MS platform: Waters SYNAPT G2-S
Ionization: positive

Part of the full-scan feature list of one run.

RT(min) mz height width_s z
4.07 107.086 8.6e2 6 -
4.07 133.102 7.5e2 9 -
4.07 121.101 6.9e2 14 -
4.07 223.170 6.7e2 4 -
4.07 213.148 6.6e2 5 -
4.07 139.076 6.5e2 5 -
4.07 247.133 6.4e2 7 -
4.07 309.166 6.2e2 9 -
4.07 280.095 6.0e2 10 -
4.07 399.158 5.2e2 4 -
4.07 118.066 4.3e2 6 -
4.08 349.125 2.4e3 6 1
4.08 413.146 7.2e2 11 -
4.08 287.054 6.9e2 5 -
4.08 137.096 6.3e2 6 -
4.08 297.166 6.3e2 5 -
4.08 280.153 5.3e2 3 -
4.08 151.076 4.9e2 7 -
4.08 223.094 4.5e2 5 -
4.08 249.113 4.3e2 7 -
4.08 321.169 3.7e2 9 -
4.10 165.055 2.2e3 4 -
4.10 207.065 1.2e3 7 -
4.10 165.091 8.6e2 6 -
4.10 267.120 8.2e2 4 -
4.10 253.142 5.4e2 10 -
4.10 132.082 4.3e2 4 -
4.10 426.174 3.8e2 6 -
4.10 169.123 3.6e2 10 -
4.10 187.132 3.5e2 7 -
4.12 347.114 1.5e3 5 -
4.12 149.098 1.1e3 9 -
4.12 131.089 5.3e2 6 -
4.12 163.113 4.4e2 10 -
4.14 261.112 1.8e3 4 -
4.14 309.087 1.7e3 5 -
4.14 485.118 1.4e3 4 -
4.14 459.092 1.3e3 4 -
4.14 243.101 1.1e3 5 -
4.14 270.170 9.4e2 4 -
4.14 252.159 6.8e2 5 -
4.14 281.173 3.9e2 8 -
4.14 113.060 3.8e2 4 -
4.15 411.198 8.8e2 5 -
4.15 233.076 5.7e2 5 -
4.15 409.184 4.2e2 4 -
4.15 308.144 3.9e2 6 -
4.17 325.151 3.1e3 5 1
4.17 231.076 2.3e3 5 -
4.17 229.123 1.7e3 5 1
4.17 177.164 9.6e2 4 -
4.19 220.170 9.2e2 4 -
4.19 164.108 8.2e2 5 -
4.19 240.159 7.4e2 5 -
4.19 307.138 5.9e2 3 -
4.19 137.988 4.3e2 24 -
4.20 233.079 1.2e3 10 -
4.20 149.060 4.7e2 10 -
4.20 295.154 3.7e2 6 -
4.22 151.112 6.6e2 4 -
4.22 250.144 5.5e2 5 -
4.22 276.195 5.3e2 4 -
4.22 354.190 3.4e2 10 -
4.24 251.162 1.8e3 6 -
4.24 385.182 4.7e2 13 -
4.26 793.944 1.5e3 4 2
4.26 252.165 5.7e2 6 -
4.27 372.238 2.1e3 8 1
4.27 198.113 5.3e2 4 -
4.29 173.132 1.5e3 6 -
4.29 240.102 1.3e3 5 -
4.29 133.102 1.0e3 7 -
4.29 403.141 3.8e2 9 -
4.31 423.136 9.7e2 7 -
4.31 485.192 9.1e2 5 -
4.34 407.167 3.8e3 6 1
4.34 191.143 3.3e3 7 1
4.34 209.154 1.3e3 5 -
4.34 367.174 1.1e3 5 -
4.34 109.065 7.5e2 6 -
4.34 137.133 6.3e2 7 -
4.34 135.080 6.2e2 6 -
4.34 231.137 3.7e2 7 -
4.34 147.117 3.7e2 7 -
4.34 247.109 3.5e2 5 -
4.34 214.917 3.4e2 26 -
4.35 237.146 1.9e3 7 -
4.35 308.148 1.1e3 5 -
4.35 195.137 8.7e2 5 -
4.35 167.106 7.1e2 7 -
4.35 130.050 4.4e2 6 -
4.35 415.194 4.1e2 8 -
4.35 181.123 4.0e2 3 -
4.35 408.168 3.7e2 10 -
4.37 207.101 5.0e2 12 -
4.37 193.122 4.0e2 4 -
4.37 394.220 3.5e2 4 -
4.39 299.127 9.5e2 5 -
4.40 379.136 2.1e3 4 1
4.40 268.154 1.3e3 6 -
4.40 151.112 7.3e2 5 -
4.40 149.059 5.9e2 8 -
4.40 195.101 5.5e2 7 -
4.40 250.145 5.3e2 5 -
4.40 301.073 5.2e2 13 -
4.40 170.060 5.1e2 4 -
4.40 290.136 4.7e2 5 -
4.40 286.107 4.7e2 5 -
4.40 281.118 4.6e2 5 -
4.42 275.092 4.8e3 5 1
4.42 451.122 1.5e3 5 1
4.44 259.097 1.5e3 5 -
4.44 497.069 1.1e3 4 -
4.44 475.087 7.7e2 4 -
4.44 473.105 6.9e2 5 -
4.44 107.049 5.8e2 6 -
4.44 321.036 5.4e2 5 -
4.44 109.102 3.5e2 8 -
4.47 221.154 4.0e2 5 -
4.49 360.147 6.1e2 6 -
4.49 285.102 4.0e2 4 -
4.49 147.009 3.8e2 4 -
4.51 412.142 6.5e3 5 1
4.51 277.047 5.6e3 4 1
4.51 325.212 3.3e3 4 -
4.51 364.139 2.1e3 5 1
4.51 239.059 1.0e3 5 -
4.51 188.107 8.4e2 8 -
4.51 265.142 6.3e2 10 -
4.51 145.030 6.0e2 12 -
4.51 299.090 5.7e2 5 -
4.51 173.084 5.4e2 4 -
4.51 434.125 5.1e2 4 -
4.51 177.026 4.7e2 4 -
4.51 463.158 3.9e2 3 -
4.51 156.014 3.6e2 4 -
4.52 390.122 2.0e3 5 -
4.52 197.063 9.9e2 4 -
4.52 236.111 9.3e2 5 -
4.52 458.202 8.5e2 4 -
4.52 396.110 7.7e2 4 -
4.52 395.077 7.7e2 4 -
4.52 236.168 6.3e2 6 -
4.52 267.157 5.9e2 4 -
4.52 165.091 4.5e2 7 -
4.52 247.132 4.2e2 14 -
4.54 257.081 6.5e3 6 1
4.54 372.239 7.7e2 7 -
4.54 163.040 5.4e2 8 -
4.54 441.246 5.2e2 6 -
4.54 121.065 3.8e2 6 -
4.54 413.264 3.7e2 27 -
4.56 594.333 4.3e2 11 -
4.56 194.117 4.2e2 14 -
4.56 163.075 3.5e2 6 -
4.58 353.066 9.8e2 6 -
4.58 130.008 4.5e2 7 -
4.60 232.990 4.8e2 8 -
4.60 251.162 4.5e2 6 -
4.60 297.170 3.4e2 5 -
4.62 406.186 2.0e3 6 -
4.62 226.144 1.5e3 4 -
4.62 266.137 6.7e2 9 -
4.62 102.013 5.9e2 32 -
4.66 150.092 9.9e2 6 -
4.66 232.181 8.9e2 5 -
4.66 276.171 5.5e2 5 -
4.66 209.117 3.9e2 10 -
4.66 168.102 3.5e2 5 -
4.67 123.044 1.0e3 8 -
4.67 253.178 9.1e2 6 -
4.69 285.076 1.6e3 6 1
4.69 799.165 4.1e2 6 -
4.71 269.081 6.5e3 5 1
4.71 447.093 6.9e2 6 -
4.72 175.148 7.1e2 5 -
4.72 467.095 6.8e2 5 -
4.72 344.153 6.3e2 23 -
4.72 233.152 4.5e2 6 -
4.72 345.189 3.9e2 24 -
4.74 193.159 1.1e3 5 -
4.74 159.957 6.3e2 8 -
4.74 409.184 5.9e2 5 -
4.74 147.117 3.8e2 3 -
4.76 399.163 6.7e2 5 -
4.76 275.091 5.4e2 10 -
4.76 213.022 5.0e2 16 -
4.78 451.123 5.2e2 8 -
4.78 260.073 4.6e2 5 -
4.79 323.059 5.4e3 18 1
4.79 253.155 1.9e3 5 -
4.79 239.059 1.3e3 4 -
4.79 397.125 7.7e2 4 -
4.79 287.055 6.1e2 5 -
4.79 223.094 4.6e2 8 -
4.79 137.060 4.0e2 15 -
4.81 200.129 3.4e3 6 1
4.81 327.123 1.4e3 6 1
4.81 125.097 9.4e2 5 -
4.81 249.146 8.4e2 7 -
